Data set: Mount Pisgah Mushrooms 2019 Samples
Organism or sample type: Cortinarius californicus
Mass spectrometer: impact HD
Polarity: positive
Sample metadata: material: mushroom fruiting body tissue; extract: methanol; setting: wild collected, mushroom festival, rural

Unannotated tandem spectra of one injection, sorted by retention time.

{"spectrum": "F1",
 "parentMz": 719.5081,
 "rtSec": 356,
 "Mz": [719.509, 717.491, 621.483, 367.238, 599.503, 622.488, 321.158, 716.494, 423.260, 600.510, 481.292, 601.510, 120.941, 317.195, 365.264, 337.263, 368.241, 393.248, 619.421, 391.245, 547.362, 439.221, 364.278, 184.053, 491.263, 617.364, 424.271, 456.331, 247.083, 547.285, 95.057, 619.376, 105.042, 599.342, 156.018, 123.093],
 "rel": [100, 14, 10, 10, 7, 5, 5, 4, 3, 2, 2, 2, 2, 2, 2, 2, 2, 2, 2, 1, 1, 1, 1, 1, 1, 1, 1, 1, 1, 1, 1, 1, 1, 1, 1, 1]}

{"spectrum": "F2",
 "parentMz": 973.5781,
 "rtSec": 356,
 "Mz": [971.563, 973.576, 481.291, 827.480, 699.401, 571.309, 482.293, 511.297, 697.386, 520.352, 569.293, 512.307, 337.267, 553.325, 700.401, 828.481, 425.240, 825.459, 513.318, 425.208, 297.157, 509.328, 483.295, 826.469, 971.452, 331.177, 698.378, 515.338, 970.655, 554.313, 315.185, 970.547, 969.631, 639.298, 313.164, 547.407],
 "rel": [100, 98, 29, 12, 12, 11, 10, 10, 8, 6, 6, 6, 6, 5, 5, 4, 4, 4, 4, 4, 4, 3, 3, 3, 3, 2, 2, 2, 2, 2, 2, 2, 2, 2, 2, 2]}

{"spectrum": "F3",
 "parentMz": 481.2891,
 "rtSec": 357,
 "Mz": [481.289, 355.216, 479.307, 356.221, 337.265, 461.197, 394.398, 373.227, 377.312, 202.092, 463.311, 275.188, 222.114, 449.296, 95.058, 479.206, 147.094, 93.042, 212.185, 149.072, 176.107, 465.475, 207.092, 338.269, 135.094, 177.108, 437.296, 245.171, 439.286, 290.199, 333.211, 383.322, 149.114, 357.227, 97.071, 124.913],
 "rel": [100, 46, 15, 12, 5, 3, 2, 2, 2, 2, 1, 1, 1, 1, 1, 1, 1, 1, 1, 1, 1, 1, 1, 1, 1, 1, 1, 1, 1, 1, 1, 1, 1, 1, 1, 1]}

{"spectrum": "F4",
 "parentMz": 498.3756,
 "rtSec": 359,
 "Mz": [236.133, 498.375, 480.364, 237.137, 481.367, 408.414, 495.337, 144.078, 337.263, 358.304, 162.093, 496.337, 436.374, 384.321, 193.063, 95.058, 409.416, 482.374, 135.094, 140.044, 216.106, 409.287, 496.511, 212.186, 407.403, 198.169, 361.187, 107.060, 91.026, 121.077],
 "rel": [100, 94, 21, 16, 6, 4, 4, 4, 3, 3, 2, 2, 2, 2, 1, 1, 1, 1, 1, 1, 1, 1, 1, 1, 1, 1, 1, 1, 1, 1]}

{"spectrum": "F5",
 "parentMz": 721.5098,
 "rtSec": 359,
 "Mz": [718.496, 721.511, 719.503, 621.483, 438.291, 599.501, 717.490, 622.486, 507.403, 367.238, 600.510, 439.294, 120.942, 337.261, 337.198, 589.478, 508.408, 368.239, 266.174, 317.198, 623.489, 439.220, 619.386, 692.518, 379.274, 601.516, 163.987, 284.189, 133.062, 225.092, 563.360, 293.199, 109.074, 263.222, 568.360, 123.093],
 "rel": [100, 88, 62, 19, 13, 12, 9, 8, 6, 5, 5, 5, 4, 4, 3, 3, 3, 2, 2, 2, 2, 2, 2, 2, 2, 2, 2, 2, 2, 2, 2, 2, 2, 2, 2, 2]}

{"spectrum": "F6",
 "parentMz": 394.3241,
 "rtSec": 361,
 "Mz": [375.297, 249.150, 392.324, 157.080, 376.300, 250.154, 211.131, 86.067, 225.147, 197.114, 379.331, 235.131, 132.076, 251.163, 199.130, 183.098, 209.114, 159.096, 185.114, 213.147, 171.096, 172.095, 377.305, 169.080, 223.131, 195.099, 155.065, 81.040, 143.062, 267.158, 210.121, 133.078, 196.106, 268.168, 207.100, 105.042],
 "rel": [100, 46, 37, 36, 36, 35, 29, 24, 22, 16, 16, 16, 15, 15, 15, 14, 13, 13, 12, 12, 12, 11, 10, 10, 10, 10, 10, 9, 8, 8, 8, 7, 7, 7, 7, 7]}

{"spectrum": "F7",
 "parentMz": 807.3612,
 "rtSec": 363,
 "Mz": [247.080, 359.138, 471.194, 807.359, 135.018, 583.251, 360.141, 695.304, 472.199, 248.083, 451.315, 584.253, 696.310, 723.482, 498.377, 725.498, 379.275, 361.143, 452.318, 719.507, 184.054, 136.021, 473.200, 113.034, 724.489, 585.253, 249.085, 153.031, 720.503, 449.298, 236.133, 315.146],
 "rel": [100, 100, 51, 44, 34, 23, 19, 15, 13, 12, 8, 7, 6, 6, 5, 4, 4, 3, 3, 3, 2, 2, 2, 2, 2, 2, 2, 1, 1, 1, 1, 1]}

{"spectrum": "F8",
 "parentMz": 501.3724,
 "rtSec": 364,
 "Mz": [236.134, 498.376, 501.373, 499.378, 480.363, 237.136, 481.368, 144.079, 358.302, 120.055, 249.151, 265.145, 447.282, 373.287, 482.376, 238.138, 247.132, 457.224, 409.308, 337.265, 405.312, 95.058, 342.266, 340.254, 250.152, 267.161, 321.213, 162.089, 279.158, 207.101, 463.315, 463.281, 239.126, 391.296],
 "rel": [100, 62, 58, 30, 15, 14, 7, 6, 6, 4, 4, 3, 3, 2, 2, 2, 2, 2, 2, 2, 2, 2, 2, 1, 1, 1, 1, 1, 1, 1, 1, 1, 1, 1]}

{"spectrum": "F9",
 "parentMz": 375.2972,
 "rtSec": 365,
 "Mz": [375.297, 250.156, 249.149, 157.080, 209.113, 251.163, 235.132, 223.132, 234.125, 207.098, 211.131, 221.116, 197.115, 208.107, 195.098, 222.123, 183.096, 159.096, 236.138, 233.116, 373.286, 225.145, 248.141, 277.179, 193.083, 95.058, 237.149, 181.083, 109.074, 206.094, 133.078, 182.089, 69.038, 219.101, 168.074, 205.083],
 "rel": [100, 72, 63, 29, 29, 27, 26, 24, 23, 20, 17, 17, 15, 12, 12, 10, 10, 10, 9, 9, 8, 8, 8, 7, 7, 7, 7, 7, 7, 6, 6, 6, 6, 6, 5, 5]}

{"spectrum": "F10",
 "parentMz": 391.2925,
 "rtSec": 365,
 "Mz": [375.297, 249.149, 251.165, 172.092, 209.116, 157.080, 250.155, 235.134, 223.132, 234.124, 69.037, 195.098, 391.294, 248.135, 183.104, 376.300, 353.057, 207.100, 197.116, 222.125, 81.039, 181.082, 221.118, 175.091, 225.149, 205.083, 268.168, 232.110, 377.306, 208.107, 143.064, 373.285, 237.149, 119.061, 155.067, 213.107],
 "rel": [100, 77, 48, 43, 43, 42, 39, 37, 33, 27, 24, 24, 22, 20, 18, 18, 18, 17, 16, 16, 16, 15, 14, 14, 13, 13, 12, 12, 12, 12, 11, 11, 11, 11, 11, 10]}

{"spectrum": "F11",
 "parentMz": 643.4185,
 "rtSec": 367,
 "Mz": [247.115, 247.079, 248.087, 525.316, 347.174, 643.418, 543.327, 526.318, 248.117, 349.189, 319.215, 175.090, 507.303, 249.092, 337.264, 335.212, 348.178, 641.407, 544.333, 261.133, 317.198, 331.175, 327.039, 546.419, 149.109, 219.119, 640.399, 502.407, 545.411, 249.146, 350.194, 207.085, 277.096, 109.076, 318.203, 336.214],
 "rel": [100, 97, 87, 66, 60, 26, 23, 22, 21, 17, 16, 16, 16, 16, 12, 12, 12, 11, 9, 8, 7, 7, 7, 6, 6, 6, 5, 5, 5, 5, 5, 4, 4, 4, 4, 4]}

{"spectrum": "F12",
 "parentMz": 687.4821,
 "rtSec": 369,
 "Mz": [687.483, 685.463, 335.209, 534.377, 391.237, 684.455, 336.213, 356.190, 392.240, 535.381, 547.352, 669.463, 276.222, 375.242, 135.093, 376.281, 317.200, 363.205, 319.214, 377.224, 601.409, 331.175, 536.382, 549.490, 374.236, 252.183, 376.245, 562.370, 573.383, 361.261, 250.132, 301.201, 337.259, 410.291],
 "rel": [100, 15, 11, 9, 9, 4, 3, 2, 2, 2, 1, 1, 1, 1, 1, 1, 1, 1, 1, 1, 1, 1, 1, 1, 1, 1, 1, 1, 1, 1, 1, 1, 1, 1]}

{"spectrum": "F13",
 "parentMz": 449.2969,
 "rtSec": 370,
 "Mz": [449.297, 447.283, 447.339, 81.037, 95.057, 429.323, 337.264, 165.030, 137.072, 119.062, 109.074, 122.068, 338.267, 191.159, 154.990, 151.124, 69.038, 446.329, 368.273],
 "rel": [100, 40, 8, 4, 4, 3, 3, 3, 3, 2, 2, 2, 2, 2, 2, 2, 2, 2, 2]}

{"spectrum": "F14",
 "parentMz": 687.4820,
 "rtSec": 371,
 "Mz": [687.482, 685.468, 335.209, 391.238, 534.376, 336.213, 373.227, 133.062, 392.243, 317.200, 375.241, 573.374, 547.357, 177.091, 363.205, 684.446, 587.389, 276.221, 89.030, 356.195, 535.384, 109.074, 575.362, 319.213, 376.268],
 "rel": [100, 33, 10, 6, 2, 2, 2, 2, 2, 2, 2, 1, 1, 1, 1, 1, 1, 1, 1, 1, 1, 1, 1, 1, 1]}

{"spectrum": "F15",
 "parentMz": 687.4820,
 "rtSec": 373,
 "Mz": [687.481, 685.465, 335.210, 391.238, 317.196, 684.450, 336.215, 534.373, 373.228, 547.354, 431.282, 133.061, 377.224, 301.199, 392.241, 671.447, 535.379, 319.217, 573.376, 371.210, 337.262, 378.289, 559.360, 177.094, 374.233, 337.173, 339.181, 376.249, 389.229, 461.201, 684.389, 669.514, 333.193],
 "rel": [100, 53, 7, 5, 3, 2, 2, 2, 2, 2, 2, 1, 1, 1, 1, 1, 1, 1, 1, 1, 1, 1, 1, 1, 1, 1, 1, 1, 1, 1, 1, 1, 1]}

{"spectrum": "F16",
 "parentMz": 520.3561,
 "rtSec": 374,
 "Mz": [433.287, 184.054, 434.291, 520.355, 417.291, 372.317, 517.392, 435.297, 104.080, 518.396, 373.320, 418.296, 337.266, 461.282, 358.302, 481.323, 185.058, 451.313, 502.327, 518.352, 374.334, 124.975, 360.322, 404.310, 86.067, 174.129, 419.300, 482.324, 462.286],
 "rel": [100, 31, 27, 19, 17, 11, 6, 5, 5, 4, 4, 4, 4, 3, 3, 2, 2, 2, 2, 2, 2, 1, 1, 1, 1, 1, 1, 1, 1]}

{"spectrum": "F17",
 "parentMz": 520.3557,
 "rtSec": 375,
 "Mz": [433.286, 184.054, 434.290, 520.359, 104.080, 417.291, 337.263, 517.386, 86.066, 518.396, 435.297, 418.302, 212.183, 502.325, 185.056, 477.295, 461.287, 358.304, 109.072, 463.275, 244.138, 124.975, 517.312, 518.348, 419.300, 105.081, 404.307, 278.198, 263.220, 478.299, 81.041, 518.300, 154.989, 124.088, 163.129, 431.271],
 "rel": [100, 66, 28, 20, 15, 12, 11, 9, 8, 8, 6, 6, 5, 4, 4, 4, 4, 4, 4, 3, 3, 2, 2, 2, 2, 2, 2, 2, 2, 2, 2, 2, 2, 2, 2, 2]}

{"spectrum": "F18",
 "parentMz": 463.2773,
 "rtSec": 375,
 "Mz": [463.277, 355.215, 356.219, 373.227, 131.022, 357.220],
 "rel": [100, 34, 8, 1, 1, 1]}

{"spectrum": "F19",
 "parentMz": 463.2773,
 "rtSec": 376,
 "Mz": [463.277, 355.215, 356.218, 373.225, 357.224, 131.022, 461.309, 460.371],
 "rel": [100, 37, 8, 1, 1, 1, 1, 1]}

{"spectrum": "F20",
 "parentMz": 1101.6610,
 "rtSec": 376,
 "Mz": [1101.660, 699.396, 827.482, 1099.649, 553.332, 955.575, 571.309, 828.487, 956.563, 700.399, 681.401, 425.248, 554.335, 572.312, 829.490, 297.155, 239.146, 111.053, 498.380, 297.118, 531.310, 682.422, 762.513, 365.095, 275.139],
 "rel": [100, 6, 5, 4, 4, 3, 3, 3, 2, 2, 1, 1, 1, 1, 1, 1, 1, 1, 1, 1, 1, 1, 1, 1, 1]}

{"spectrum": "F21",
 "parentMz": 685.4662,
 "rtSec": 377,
 "Mz": [685.465, 373.229, 317.199, 335.209, 391.236, 683.450, 333.194, 345.194, 336.211, 589.481, 318.203, 682.438, 375.241, 389.222, 374.236, 313.262, 331.176, 545.343, 585.386, 363.204, 571.359, 353.214, 341.195, 351.245, 319.210, 248.115, 339.183, 546.338],
 "rel": [100, 4, 4, 3, 3, 2, 2, 2, 2, 1, 1, 1, 1, 1, 1, 1, 1, 1, 1, 1, 1, 1, 1, 1, 1, 1, 1, 1]}

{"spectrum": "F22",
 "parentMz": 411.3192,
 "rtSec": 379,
 "Mz": [173.076, 191.088, 175.091, 174.079, 393.308, 192.092, 213.110, 145.078, 411.319, 409.300, 109.075, 187.092, 215.124, 107.059, 267.160, 83.055, 147.059, 69.038, 197.115, 171.098, 183.099, 155.062, 201.110, 227.127, 105.042, 176.095, 265.145, 391.290, 193.089, 189.107, 249.149, 225.112, 135.093, 163.089, 119.059, 158.049],
 "rel": [100, 65, 15, 14, 12, 8, 8, 7, 7, 6, 6, 5, 5, 5, 5, 5, 5, 4, 4, 4, 4, 3, 3, 3, 3, 3, 3, 3, 3, 3, 2, 2, 2, 2, 2, 2]}

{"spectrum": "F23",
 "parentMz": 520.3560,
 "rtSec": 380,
 "Mz": [433.286, 184.054, 520.353, 434.292, 315.219, 104.079, 417.293, 337.262, 476.346, 435.301, 162.107, 86.067, 517.349, 461.283, 418.290, 227.113, 185.058, 518.345, 149.111, 219.193, 124.974, 316.224, 477.354, 502.331, 258.096, 191.085, 212.181, 125.070, 147.095, 163.126, 431.266, 93.042, 178.971, 483.368, 109.077, 162.994],
 "rel": [100, 80, 32, 28, 24, 19, 14, 12, 11, 9, 8, 7, 7, 6, 6, 6, 5, 5, 5, 5, 5, 5, 4, 4, 4, 4, 3, 3, 3, 3, 3, 3, 3, 3, 2, 2]}

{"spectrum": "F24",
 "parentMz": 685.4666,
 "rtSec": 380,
 "Mz": [685.465, 683.449, 313.166, 345.194, 337.262, 317.199, 323.210, 353.223, 603.418, 291.182, 589.482, 373.223, 335.209, 314.169, 531.396, 333.189, 391.238, 409.257, 193.111, 277.202, 318.204, 229.125, 491.369, 346.195, 269.163, 545.342, 151.092, 622.033, 227.109, 389.226, 351.248, 388.070, 194.083, 375.238, 546.521, 81.040],
 "rel": [100, 32, 20, 12, 7, 6, 6, 5, 5, 5, 4, 4, 3, 3, 3, 3, 3, 3, 2, 2, 2, 2, 2, 2, 2, 2, 2, 2, 2, 2, 2, 2, 1, 1, 1, 1]}

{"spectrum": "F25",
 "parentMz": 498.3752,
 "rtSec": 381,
 "Mz": [495.305, 236.133, 498.374, 496.307, 355.215, 480.365, 237.137, 356.221, 481.365, 380.378, 337.267, 408.416, 144.079, 357.223, 496.485, 436.375, 154.988, 219.082, 373.229, 238.139, 463.280, 479.459, 381.384, 479.492, 95.057, 464.276, 245.218],
 "rel": [100, 77, 60, 51, 31, 16, 12, 8, 5, 5, 4, 3, 3, 3, 2, 2, 2, 1, 1, 1, 1, 1, 1, 1, 1, 1, 1]}

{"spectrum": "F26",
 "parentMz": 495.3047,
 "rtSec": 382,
 "Mz": [495.305, 236.134, 355.215, 356.220, 480.366, 380.383, 337.263, 237.138, 493.326, 373.226, 144.079, 154.992, 317.200, 406.401, 357.221, 98.957, 263.219, 408.410, 95.057, 163.127, 163.049, 409.420, 477.483, 218.122, 327.043, 109.075, 147.093],
 "rel": [100, 31, 26, 7, 5, 2, 2, 2, 1, 1, 1, 1, 1, 1, 1, 1, 1, 1, 1, 1, 1, 1, 1, 1, 1, 1, 1]}

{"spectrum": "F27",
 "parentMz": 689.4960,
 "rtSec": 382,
 "Mz": [689.496, 687.480, 313.164, 686.468, 345.195, 314.168, 353.221, 603.416, 589.481, 430.309, 364.280, 351.205, 335.214, 346.201, 378.296, 546.528, 409.254, 573.482, 685.474, 392.240, 343.174, 194.081, 184.056, 277.197, 534.383, 535.466, 351.242, 107.058, 428.292, 478.362, 575.509, 337.261, 158.057, 191.161, 363.215, 148.070],
 "rel": [100, 28, 23, 21, 9, 6, 3, 3, 2, 2, 2, 2, 2, 2, 2, 2, 2, 2, 2, 2, 1, 1, 1, 1, 1, 1, 1, 1, 1, 1, 1, 1, 1, 1, 1, 1]}

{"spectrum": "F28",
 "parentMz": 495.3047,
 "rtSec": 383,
 "Mz": [495.304, 236.134, 355.215, 356.220, 480.367, 408.413, 237.137, 380.385, 406.397, 337.263, 219.083, 373.227, 109.074, 144.078, 463.277, 381.383, 409.417, 481.362, 357.222, 323.188, 162.091, 374.226, 359.207, 381.269, 493.317, 98.957, 154.986, 493.219, 338.265, 477.329, 479.485, 237.096, 477.476, 263.223, 358.193, 359.236],
 "rel": [100, 61, 34, 9, 9, 3, 3, 3, 3, 2, 2, 2, 2, 2, 1, 1, 1, 1, 1, 1, 1, 1, 1, 1, 1, 1, 1, 1, 1, 1, 1, 1, 1, 1, 1, 1]}

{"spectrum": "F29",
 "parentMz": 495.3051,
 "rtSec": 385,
 "Mz": [495.304, 236.133, 355.216, 356.218, 480.367, 237.135, 373.222, 493.323, 481.361, 406.398, 144.078, 337.264, 408.419, 81.040, 357.199, 162.091, 380.380, 135.093, 219.086, 147.095, 95.057, 338.265, 109.074, 123.018, 463.285, 359.217, 381.381, 145.079, 137.110, 83.056, 111.054, 393.295, 379.249, 263.224, 492.485, 209.062],
 "rel": [100, 66, 51, 16, 8, 4, 3, 3, 3, 2, 2, 2, 2, 2, 2, 2, 2, 1, 1, 1, 1, 1, 1, 1, 1, 1, 1, 1, 1, 1, 1, 1, 1, 1, 1, 1]}

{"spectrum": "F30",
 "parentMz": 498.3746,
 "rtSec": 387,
 "Mz": [236.134, 498.375, 480.364, 237.137, 144.079, 408.412, 495.307, 337.261, 481.368, 357.229, 162.091, 401.220, 244.139, 313.264, 479.497, 496.514, 98.956, 338.267, 95.058, 457.232, 436.370, 91.027, 409.425, 496.354, 200.114, 495.255, 339.271, 496.323, 175.127, 358.240, 380.374, 154.988, 341.193, 110.041, 194.981, 218.120],
 "rel": [100, 79, 19, 14, 6, 5, 4, 4, 4, 4, 3, 3, 3, 2, 2, 2, 2, 2, 2, 2, 2, 2, 2, 2, 2, 2, 2, 2, 1, 1, 1, 1, 1, 1, 1, 1]}

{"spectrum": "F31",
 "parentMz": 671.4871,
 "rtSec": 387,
 "Mz": [671.487, 375.244, 319.214, 669.471, 575.503, 376.248, 301.200, 669.396, 382.304, 653.475, 320.215, 95.057, 351.243, 335.255, 668.450, 117.064, 510.398, 317.196, 573.483, 654.482],
 "rel": [100, 6, 5, 4, 2, 1, 1, 1, 1, 1, 1, 1, 1, 1, 1, 1, 1, 1, 1, 1]}

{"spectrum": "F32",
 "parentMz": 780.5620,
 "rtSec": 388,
 "Mz": [184.054, 780.566, 691.492, 693.505, 695.522, 778.565, 599.504, 185.058, 692.497, 694.510, 696.527, 337.262, 704.521, 600.508, 708.552, 706.538, 124.975, 348.207, 207.981],
 "rel": [100, 12, 10, 9, 8, 7, 6, 6, 5, 3, 3, 2, 2, 2, 1, 1, 1, 1, 1]}

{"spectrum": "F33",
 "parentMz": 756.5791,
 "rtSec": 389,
 "Mz": [756.581, 496.360, 498.376, 599.502, 236.134, 497.365, 478.348, 499.380, 667.492, 480.365, 184.054, 669.507, 754.554, 575.505, 600.508, 613.482, 671.523, 668.495, 263.221, 614.488, 670.514, 277.203, 655.491, 573.488, 357.049, 479.352, 144.080, 576.502, 337.265, 237.138, 673.530, 754.494, 574.491, 179.124, 601.515, 95.057],
 "rel": [100, 60, 38, 27, 17, 16, 11, 9, 9, 8, 8, 8, 7, 7, 6, 6, 5, 4, 4, 3, 3, 3, 3, 3, 3, 3, 3, 2, 2, 2, 2, 2, 2, 2, 2, 2]}

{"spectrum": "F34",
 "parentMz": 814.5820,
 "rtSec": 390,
 "Mz": [727.514, 814.585, 184.054, 728.518, 711.518, 729.519, 498.375, 755.513, 249.040, 712.527, 725.493, 756.578, 364.238, 335.212, 599.504, 756.518, 185.057, 758.593, 811.532, 757.584, 812.597, 730.527, 760.611, 453.327, 461.199, 236.134, 811.583, 447.267, 637.484, 337.262, 118.061, 780.555, 726.510, 713.524, 336.210, 761.477],
 "rel": [100, 53, 43, 40, 12, 12, 8, 7, 6, 6, 5, 4, 4, 4, 3, 3, 3, 3, 3, 3, 3, 2, 2, 2, 2, 2, 2, 2, 2, 2, 2, 2, 2, 2, 2, 2]}

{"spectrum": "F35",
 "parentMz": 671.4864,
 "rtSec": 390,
 "Mz": [669.470, 671.486, 317.199, 375.242, 573.490, 575.499, 319.210, 373.228, 184.051, 668.504, 357.190, 335.249, 393.192, 382.302, 365.098, 374.235, 669.343, 318.200, 492.383, 576.502, 653.465, 433.310, 221.173, 474.369, 637.448, 538.383, 652.480, 163.124, 147.091, 95.057, 338.261, 633.473, 109.076, 541.402, 123.015, 669.951],
 "rel": [100, 88, 12, 9, 7, 6, 5, 5, 5, 4, 4, 3, 3, 3, 3, 3, 3, 3, 3, 3, 2, 2, 2, 2, 2, 2, 2, 2, 2, 2, 2, 2, 2, 2, 2, 2]}

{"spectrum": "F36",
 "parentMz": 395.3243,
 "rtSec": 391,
 "Mz": [375.296, 251.164, 211.130, 157.080, 249.149, 253.180, 250.156, 69.038, 159.096, 183.098, 199.130, 83.056, 377.313, 197.115, 223.131, 109.074, 185.113, 225.147, 376.299, 195.098, 209.115, 395.323, 269.175, 293.214, 237.148, 171.096, 143.064, 105.043, 155.063, 145.079, 196.108, 235.131, 213.147, 169.081, 133.077, 212.134],
 "rel": [100, 78, 73, 70, 52, 49, 46, 45, 44, 39, 39, 38, 38, 37, 35, 35, 33, 33, 31, 30, 30, 28, 26, 26, 26, 26, 25, 24, 24, 21, 20, 20, 20, 20, 19, 19]}

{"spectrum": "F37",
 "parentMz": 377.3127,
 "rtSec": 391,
 "Mz": [157.079, 377.312, 159.095, 158.083, 375.296, 142.054, 149.110, 107.059, 171.096, 160.099, 251.164, 250.157, 197.114, 121.077, 249.150, 253.180, 135.093, 95.057, 93.043, 209.115, 183.097, 235.133, 155.063, 252.171, 211.129, 195.100, 237.148, 69.038, 144.072, 109.074, 225.146, 223.136, 163.128, 236.140, 196.104, 173.114],
 "rel": [100, 70, 53, 15, 12, 11, 9, 9, 9, 8, 8, 6, 6, 6, 6, 5, 5, 4, 4, 4, 4, 4, 4, 3, 3, 3, 3, 3, 3, 2, 2, 2, 2, 2, 2, 2]}

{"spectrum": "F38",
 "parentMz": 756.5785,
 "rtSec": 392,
 "Mz": [756.581, 496.358, 498.376, 599.503, 236.134, 497.362, 613.482, 480.365, 600.505, 499.378, 184.054, 478.347, 667.488, 669.504, 754.562, 277.203, 614.487, 668.495, 573.483, 575.504, 670.510, 263.223, 144.078, 671.522, 655.485, 479.356, 574.492, 162.092, 601.516, 481.364, 237.138, 753.605, 673.540, 151.089, 656.486, 95.058],
 "rel": [100, 68, 56, 31, 25, 20, 16, 13, 12, 12, 12, 11, 11, 10, 10, 7, 6, 6, 5, 5, 5, 5, 4, 4, 4, 3, 3, 3, 3, 3, 3, 3, 2, 2, 2, 2]}

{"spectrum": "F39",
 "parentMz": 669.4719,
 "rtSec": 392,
 "Mz": [669.472, 317.200, 666.504, 373.226, 667.504, 318.201, 575.504, 375.238, 319.208, 622.035, 651.462, 374.227, 364.277, 353.226, 335.248, 337.259, 95.059, 250.168, 313.258],
 "rel": [100, 11, 5, 5, 4, 3, 1, 1, 1, 1, 1, 1, 1, 1, 1, 1, 1, 1, 1]}

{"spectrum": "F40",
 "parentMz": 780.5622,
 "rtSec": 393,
 "Mz": [184.054, 695.525, 780.568, 693.507, 691.492, 696.525, 185.057, 694.511, 778.566, 692.497, 599.503, 337.265, 708.555, 86.067, 706.540, 124.976, 777.569, 207.982, 415.273, 351.241, 186.058],
 "rel": [100, 13, 11, 8, 7, 6, 5, 4, 4, 3, 3, 3, 2, 2, 2, 1, 1, 1, 1, 1, 1]}
